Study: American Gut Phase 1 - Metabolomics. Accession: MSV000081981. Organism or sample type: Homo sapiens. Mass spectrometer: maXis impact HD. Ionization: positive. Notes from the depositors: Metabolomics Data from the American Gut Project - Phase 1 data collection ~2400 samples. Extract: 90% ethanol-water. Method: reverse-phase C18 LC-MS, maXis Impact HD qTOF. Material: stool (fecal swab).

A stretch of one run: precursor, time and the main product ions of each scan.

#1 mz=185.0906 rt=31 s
185.0908 1.00, 181.9454 0.11, 179.9746 0.07, 161.9684 0.13
160.9662 0.06, 150.9826 0.10, 143.9557 0.07, 143.9196 0.06
142.9562 0.09, 142.0375 0.11, 128.9525 0.15, 126.0887 0.07
125.9866 0.12, 122.0161 0.06, 121.1004 0.10, 117.9780 0.21
116.9701 0.07, 113.9632 0.17, 112.0729 0.05, 98.9665 0.10
86.0580 0.07

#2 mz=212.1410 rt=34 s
212.1393 1.00, 196.1150 0.07, 195.1382 0.06, 195.1097 0.68
167.1064 0.07, 163.9392 0.05, 153.0675 0.06, 134.9729 0.07
125.9866 0.05, 125.0669 0.06, 124.0693 0.04, 84.9580 0.07

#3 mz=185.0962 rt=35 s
181.9486 0.66, 179.9795 0.44, 168.0538 0.36, 161.9685 0.54
156.0005 0.28, 151.9571 0.46, 142.9548 0.26, 141.0998 0.43
114.9515 0.36, 112.9779 0.49, 98.0597 0.36, 95.0672 0.41
86.0575 1.00

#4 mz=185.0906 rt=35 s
185.0910 1.00, 182.0093 0.04, 178.9903 0.04, 178.9688 0.06
176.0273 0.04, 163.9391 0.05, 157.1035 0.06, 149.0379 0.06
142.9651 0.09, 139.9860 0.05, 139.0917 0.05, 127.9775 0.09
124.0760 0.08, 119.9724 0.06, 118.9404 0.05, 117.9793 0.12
116.9833 0.04, 113.9650 0.07, 86.0585 0.14

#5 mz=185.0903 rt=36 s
185.0914 1.00, 167.0835 0.07, 163.9426 0.06, 162.0077 0.04
161.9613 0.08, 159.0320 0.03, 157.0977 0.08, 144.9888 0.03
143.9654 0.09, 141.9570 0.03, 138.9673 0.03, 136.9550 0.03
131.9716 0.04, 127.9742 0.07, 122.9138 0.04, 116.9703 0.03
116.0679 0.06, 114.9692 0.06, 114.0496 0.04, 113.9602 0.04
97.9712 0.04, 94.0624 0.03, 86.0587 0.10, 84.9595 0.05

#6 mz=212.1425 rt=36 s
203.9360 0.07, 201.8602 0.13, 198.9783 0.09, 196.1182 0.22
195.1152 1.00, 194.1144 0.09, 193.0835 0.08, 184.9649 0.08
168.0724 0.09, 167.9755 0.07, 167.1120 0.26, 167.0199 0.09
125.0703 0.34

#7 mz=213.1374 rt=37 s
196.1084 0.04, 195.1114 1.00, 194.9514 0.04, 190.0078 0.06
171.8986 0.04, 170.9134 0.05, 168.1346 0.03, 166.9702 0.03
151.0937 0.05, 133.0846 0.04, 126.0704 0.04, 125.9856 0.04
125.0685 0.10, 107.9377 0.05

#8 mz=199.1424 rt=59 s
180.0626 0.06, 176.9693 0.05, 174.0062 0.05, 169.9248 0.08
158.9614 0.11, 158.0025 0.04, 153.9949 0.07, 153.0523 0.07
128.9528 0.06, 124.9623 0.05, 116.9246 0.06, 101.0758 0.06
100.0755 1.00

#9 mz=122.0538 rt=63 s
122.0554 1.00, 105.0310 0.08, 94.0653 0.05

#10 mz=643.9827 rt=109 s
642.0012 0.26, 641.1834 0.22, 641.0012 1.00, 634.3069 0.27
602.0255 0.27, 579.7318 0.19, 548.0319 0.27, 521.0349 0.40
493.4728 0.37, 492.8857 0.33, 491.9312 0.43, 465.9390 0.33
433.8914 0.20, 428.5117 0.29, 392.9172 0.28, 388.7755 0.20
345.0035 0.27, 315.0454 0.36, 277.1248 0.27, 268.9587 0.26
260.9521 0.21, 231.0699 0.20

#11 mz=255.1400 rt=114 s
239.1208 0.33, 238.1174 1.00, 231.0551 0.03, 211.9932 0.04
207.0671 0.06, 206.9608 0.06, 196.1150 0.05, 195.1112 0.60
194.1227 0.03, 167.9144 0.05, 167.1158 0.10, 125.0684 0.10
115.0513 0.06, 113.0714 0.06, 98.9940 0.09

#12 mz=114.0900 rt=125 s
114.0911 1.00, 103.1646 0.03, 90.9470 0.06
